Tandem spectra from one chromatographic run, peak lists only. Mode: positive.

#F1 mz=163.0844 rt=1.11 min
139.9825 : 100.0; 116.9664 : 29.7; 80.9453 : 12.9; 163.0869 : 9.5; 140.0300 : 8.9; 84.9601 : 6.0; 100.1356 : 5.6; 79.9869 : 5.2; 80.0596 : 4.7

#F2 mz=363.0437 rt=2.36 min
353.0599 : 100.0; 363.0442 : 45.3; 335.0490 : 33.5; 208.0401 : 28.1; 226.0500 : 14.9; 354.0622 : 8.7; 317.0395 : 8.5; 84.9600 : 5.1; 180.0448 : 3.5; 231.9961 : 2.6; 198.0556 : 2.6; 260.0014 : 2.4; 198.9714 : 2.3

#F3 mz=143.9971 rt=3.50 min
122.0194 : 100.0; 84.9599 : 81.1; 120.0238 : 24.3; 102.9704 : 14.5; 97.0079 : 12.4; 79.0180 : 9.1; 88.0233 : 5.7; 121.9663 : 5.1; 120.9808 : 4.0; 78.9974 : 3.6; 104.0088 : 3.4; 56.9654 : 2.7; 60.9870 : 2.5

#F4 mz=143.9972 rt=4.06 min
122.0195 : 100.0; 84.9600 : 75.2; 120.0238 : 24.9; 97.0079 : 13.7; 102.9705 : 11.8; 121.9664 : 7.7; 79.0183 : 7.0; 120.9814 : 4.9; 88.0235 : 3.4; 104.0089 : 2.9; 56.9653 : 2.7; 78.9974 : 2.7; 71.9523 : 2.2; 140.0302 : 2.1

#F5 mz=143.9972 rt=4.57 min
122.0195 : 100.0; 84.9600 : 71.7; 79.0182 : 24.8; 120.0238 : 18.5; 121.9664 : 17.1; 102.9705 : 11.3; 97.0080 : 10.5; 88.0235 : 9.8; 70.0131 : 5.0; 56.9654 : 4.2; 120.9812 : 3.3; 78.9974 : 2.9; 140.0302 : 2.8; 116.0022 : 2.3

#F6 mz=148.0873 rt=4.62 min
148.0872 : 100.0; 130.0290 : 20.8; 88.9528 : 8.1; 97.0076 : 7.2; 124.0152 : 5.9; 131.0323 : 5.7; 80.0943 : 4.4; 56.9653 : 4.1

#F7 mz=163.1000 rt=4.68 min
113.9638 : 100.0; 163.0984 : 84.1; 131.9744 : 42.2; 72.9376 : 31.4; 140.0300 : 31.0; 139.9826 : 23.0; 100.0246 : 19.2; 116.9665 : 7.0; 105.0337 : 5.6; 140.9723 : 5.0; 71.9296 : 4.5; 90.9478 : 3.9; 121.1019 : 3.9; 118.0350 : 3.3

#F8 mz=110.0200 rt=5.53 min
87.0043 : 100.0; 77.9991 : 13.1; 88.0044 : 10.1; 96.0095 : 9.1; 97.0098 : 5.2; 72.9375 : 3.2; 90.9479 : 2.7

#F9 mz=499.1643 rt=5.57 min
143.0021 : 100.0; 98.9754 : 62.0; 161.0123 : 56.1; 499.1666 : 48.9; 185.0124 : 46.9; 124.9913 : 42.7; 471.1675 : 27.5; 116.9862 : 21.7; 277.0756 : 21.0; 251.0590 : 19.1; 203.0236 : 9.4; 259.0648 : 8.7; 56.9654 : 8.5; 84.9113 : 7.9

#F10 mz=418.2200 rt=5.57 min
119.0859 : 100.0; 120.0892 : 63.3; 121.0925 : 17.4

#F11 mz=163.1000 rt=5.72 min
113.9640 : 100.0; 131.9745 : 41.0; 163.0982 : 36.9; 72.9375 : 28.0; 90.9480 : 15.6; 140.0300 : 7.4; 100.0245 : 6.0; 140.9725 : 4.0; 125.9610 : 2.3; 154.9910 : 2.1

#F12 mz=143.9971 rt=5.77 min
122.0195 : 100.0; 121.9664 : 94.3; 84.9600 : 79.1; 79.0182 : 20.9; 62.9296 : 16.6; 102.9705 : 13.8; 120.0237 : 12.5; 88.0234 : 11.4; 120.9652 : 11.3; 103.9559 : 10.8; 97.0080 : 9.8; 116.9723 : 7.6; 56.9653 : 5.1; 120.9810 : 4.7

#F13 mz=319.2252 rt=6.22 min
319.2225 : 100.0; 177.8601 : 8.4; 273.9916 : 7.0; 62.8854 : 6.9; 68.9967 : 6.7; 68.9720 : 6.4; 53.9290 : 5.3

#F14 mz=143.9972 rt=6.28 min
121.9664 : 100.0; 84.9600 : 85.6; 122.0195 : 73.8; 79.0183 : 36.9; 88.0234 : 20.0; 62.9296 : 14.3; 102.9706 : 12.4; 120.9653 : 10.0; 103.9556 : 9.6; 116.9721 : 7.8; 120.0239 : 7.5; 97.0079 : 5.6; 70.0130 : 4.9; 104.0090 : 4.3

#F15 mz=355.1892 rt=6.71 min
355.1880 : 100.0; 71.0860 : 12.2; 103.0753 : 12.0; 124.1228 : 6.8; 81.0700 : 6.1; 65.9478 : 6.1; 259.7405 : 5.9; 95.1021 : 5.8

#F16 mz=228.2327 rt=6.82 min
228.2326 : 100.0; 84.9601 : 10.3; 63.0264 : 5.9; 57.0706 : 5.8; 53.0725 : 5.6; 85.1199 : 5.2; 124.0513 : 5.2; 63.9177 : 5.1

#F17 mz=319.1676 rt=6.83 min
319.1665 : 100.0; 160.6389 : 6.2; 84.1341 : 6.2; 168.6469 : 6.0; 139.3224 : 5.9; 111.7059 : 5.7; 93.7954 : 5.7; 70.3400 : 4.9; 61.1920 : 4.6

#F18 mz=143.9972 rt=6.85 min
121.9664 : 100.0; 79.0182 : 73.2; 84.9600 : 60.3; 122.0196 : 35.0; 88.0234 : 32.4; 62.9295 : 14.7; 70.0130 : 13.4; 102.9706 : 11.3; 56.9654 : 9.5; 116.9723 : 9.4; 103.9556 : 9.2; 120.9650 : 9.1; 120.9812 : 4.7; 118.9677 : 2.3

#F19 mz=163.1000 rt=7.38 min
113.9640 : 100.0; 163.0983 : 45.3; 131.9746 : 41.0; 72.9376 : 28.9; 90.9479 : 14.0; 112.9672 : 5.7; 100.0244 : 4.4; 123.0792 : 3.9; 154.9909 : 3.7; 89.9400 : 3.0

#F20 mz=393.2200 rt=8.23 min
329.1780 : 100.0; 347.1884 : 50.9; 309.1514 : 31.9; 311.1667 : 11.6; 327.1605 : 11.2; 307.1352 : 10.4; 330.1825 : 7.8; 220.2086 : 7.5; 166.1869 : 6.9; 238.1728 : 6.9; 188.9425 : 6.7; 127.9603 : 6.3; 270.0267 : 6.2; 191.7896 : 5.9

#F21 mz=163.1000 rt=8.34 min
113.9639 : 100.0; 163.0981 : 60.7; 131.9745 : 45.6; 72.9375 : 35.0; 90.9479 : 13.4; 112.9667 : 4.5; 122.0717 : 4.4; 71.9296 : 4.0; 133.9535 : 4.0; 136.0871 : 3.1; 154.9908 : 3.0; 55.9349 : 2.9; 123.0793 : 2.8; 107.9507 : 2.5

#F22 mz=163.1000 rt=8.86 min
113.9638 : 100.0; 163.0979 : 62.2; 131.9744 : 43.6; 72.9375 : 26.3; 90.9478 : 10.7; 122.0712 : 3.7; 154.9901 : 3.2; 123.0790 : 2.9; 71.9296 : 2.9; 108.9584 : 2.9; 136.0867 : 2.9; 105.0336 : 2.7; 112.9667 : 2.6; 55.9349 : 2.3

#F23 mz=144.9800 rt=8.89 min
121.9664 : 100.0; 62.9296 : 19.7; 103.9557 : 10.5; 144.9825 : 4.8

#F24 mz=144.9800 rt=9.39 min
121.9663 : 100.0; 62.9295 : 20.1; 103.9557 : 10.6; 144.9824 : 5.5

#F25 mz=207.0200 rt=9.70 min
115.9643 : 100.0; 133.9748 : 28.4; 184.0019 : 12.3; 165.9913 : 5.5; 156.9907 : 4.8; 116.9722 : 4.1

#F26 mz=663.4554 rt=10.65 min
495.2677 : 100.0; 439.2065 : 66.7; 383.1411 : 51.2; 551.3314 : 42.5; 327.0770 : 34.2; 57.0705 : 31.8; 607.3898 : 19.3; 496.2703 : 8.8; 552.3305 : 5.3; 569.3091 : 5.0; 203.9785 : 4.7; 69.9398 : 4.3

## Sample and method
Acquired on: Q Exactive
Sample: run type: blank
Dataset: SEED - Saliva Dataset
